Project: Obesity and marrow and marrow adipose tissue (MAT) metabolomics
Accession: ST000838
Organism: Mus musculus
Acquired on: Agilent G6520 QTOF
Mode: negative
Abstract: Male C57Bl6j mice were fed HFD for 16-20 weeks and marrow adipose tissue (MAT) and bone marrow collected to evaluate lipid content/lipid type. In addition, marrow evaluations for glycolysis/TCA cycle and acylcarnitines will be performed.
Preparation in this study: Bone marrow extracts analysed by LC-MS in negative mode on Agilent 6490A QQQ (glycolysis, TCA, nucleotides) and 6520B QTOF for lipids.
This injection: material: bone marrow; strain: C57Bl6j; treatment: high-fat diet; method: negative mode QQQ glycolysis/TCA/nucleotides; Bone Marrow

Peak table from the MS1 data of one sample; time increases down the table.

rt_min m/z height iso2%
16.67 203.068 2.2e3 -
16.69 315.044 1.3e3 -
16.70 275.090 2.1e3 -
16.70 401.985 1.9e3 -
16.72 379.997 3.5e3 -
16.72 417.956 3.0e3 -
16.72 300.041 2.7e3 -
16.74 138.969 3.4e3 -
16.74 232.925 2.7e3 -
16.74 243.063 2.7e3 -
16.74 189.495 1.4e3 -
16.75 469.102 1.5e3 -
16.75 247.090 1.5e3 -
16.79 218.067 3.2e3 -
16.80 329.032 4.6e3 -
16.80 144.066 1.4e3 -
16.80 366.989 1.3e3 -
16.88 114.020 4.5e3 -
16.88 112.046 2.3e3 -
16.90 115.004 3.6e3 -
16.90 211.997 3.3e3 -
16.90 88.041 3.2e3 -
16.90 156.030 3.1e3 -
16.90 269.956 2.9e3 -
16.90 232.001 2.1e3 -
16.90 387.045 1.7e3 -
16.90 371.072 1.4e3 -
16.90 294.001 1.3e3 -
16.92 233.079 3.0e3 -
16.92 196.023 2.6e3 -
16.92 231.999 2.2e3 -
16.92 285.929 1.8e3 -
16.92 114.052 1.5e3 -
16.93 313.054 3.1e3 -
16.93 253.218 1.8e3 -
16.93 692.855 1.4e3 -
16.93 271.955 1.2e3 -
16.98 119.036 1.4e3 -
16.98 282.252 1.3e3 -
17.00 187.098 4.4e3 -
